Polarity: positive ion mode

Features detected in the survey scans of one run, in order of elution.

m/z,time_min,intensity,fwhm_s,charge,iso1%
508.490,14.93,1.8e1,5,-,-
554.567,14.93,1.7e1,5,-,-
647.645,14.93,9.9e0,6,-,-
142.996,14.94,2.5e1,4,-,-
507.275,14.94,2.0e1,7,-,-
641.589,14.94,4.1e0,4,-,-
241.893,14.95,2.1e1,3,-,-
117.958,14.95,1.1e1,6,-,-
492.465,14.95,1.0e1,3,-,-
638.687,14.95,8.1e0,5,-,-
496.797,14.95,4.1e0,4,-,-
223.994,14.96,3.7e1,3,-,-
539.208,14.96,2.2e1,2,-,-
592.589,14.96,1.5e1,5,-,-
182.194,14.96,1.3e1,3,-,-
641.141,14.96,7.4e0,7,-,-
165.993,14.97,2.6e1,4,-,-
270.100,14.97,1.3e1,5,-,-
466.270,14.97,1.2e1,5,-,-
103.962,14.97,1.0e1,7,-,-
642.597,14.97,8.1e0,4,-,-
256.920,14.98,2.4e1,8,-,-
286.908,14.98,2.2e1,5,-,-
550.535,14.98,1.7e1,4,-,-
637.327,14.98,1.2e1,4,-,-
553.566,14.98,7.1e0,4,-,-
576.562,14.98,1.4e1,5,-,-
656.613,14.98,9.1e0,5,-,-
188.982,14.99,9.1e0,5,-,-
525.540,14.99,9.1e0,5,-,-
160.980,15.00,8.1e0,5,-,-
156.995,15.01,1.4e1,8,-,-
634.632,15.01,1.4e1,10,-,-
183.969,15.01,1.2e1,6,-,-
570.474,15.01,1.2e1,3,-,-
562.552,15.02,1.6e1,6,-,-
113.518,15.02,1.4e1,4,-,-
468.468,15.02,1.3e1,5,-,-
664.701,15.02,9.2e0,6,-,-
114.018,15.03,2.8e1,9,-,-
560.534,15.03,1.3e1,7,-,-
480.462,15.03,1.2e1,4,-,-
467.260,15.03,1.0e1,3,-,-
520.495,15.04,2.0e1,7,-,-
508.495,15.04,1.9e1,4,-,-
492.474,15.04,1.2e1,5,-,-
103.958,15.04,9.1e0,6,-,-
180.000,15.04,4.1e0,4,-,-
354.938,15.05,1.4e1,4,-,-
595.628,15.05,1.3e1,4,-,-
506.465,15.05,1.2e1,6,-,-
602.576,15.05,1.2e1,4,-,-
558.514,15.05,1.1e1,4,-,-
511.514,15.06,1.8e1,3,-,-
648.660,15.06,1.5e1,3,-,-
113.982,15.06,6.9e0,5,-,-
112.968,15.06,6.7e0,5,-,-
117.962,15.07,2.3e1,14,-,-
102.133,15.07,1.8e1,5,-,-
624.650,15.07,1.3e1,6,-,-
111.681,15.07,7.8e0,5,-,-
138.978,15.08,3.4e1,4,-,-
507.270,15.08,2.6e1,4,-,-
285.922,15.08,1.4e1,3,-,-
111.285,15.08,7.1e0,4,-,-
566.567,15.09,2.9e1,7,-,-
548.523,15.09,2.2e1,4,-,-
174.975,15.09,6.1e0,4,-,-
112.089,15.09,1.1e1,4,-,-
241.895,15.10,2.6e1,8,-,-
644.598,15.10,8.1e0,3,-,-
101.072,15.11,3.9e1,5,-,-
101.012,15.11,3.9e1,23,-,-
165.991,15.11,3.6e1,8,-,-
620.623,15.11,1.9e1,8,-,-
103.959,15.11,1.7e1,6,-,-
124.969,15.11,1.1e1,5,-,-
110.969,15.12,1.2e1,5,-,-
606.604,15.13,2.1e1,8,-,-
590.578,15.13,1.7e1,6,-,-
113.964,15.13,1.6e1,7,-,-
111.873,15.13,1.0e1,4,-,-
110.021,15.14,3.0e1,36,-,-
594.600,15.14,2.7e1,7,-,-
524.519,15.14,2.2e1,5,-,-
578.559,15.14,2.1e1,5,-,-
541.212,15.14,1.9e1,8,-,-
510.509,15.15,2.5e1,5,-,-
241.890,15.15,2.0e1,7,-,-
314.283,15.15,9.1e0,6,-,-
530.468,15.15,8.1e0,5,-,-
536.523,15.15,1.9e1,7,-,-
602.570,15.15,1.6e1,4,-,-
532.495,15.15,1.6e1,3,-,-
302.906,15.15,1.2e1,3,-,-
496.498,15.16,1.7e1,7,-,-
672.655,15.16,1.1e1,4,-,-
112.965,15.16,7.4e0,4,-,-
138.979,15.17,3.2e1,4,-,-
522.513,15.17,2.5e1,5,-,-
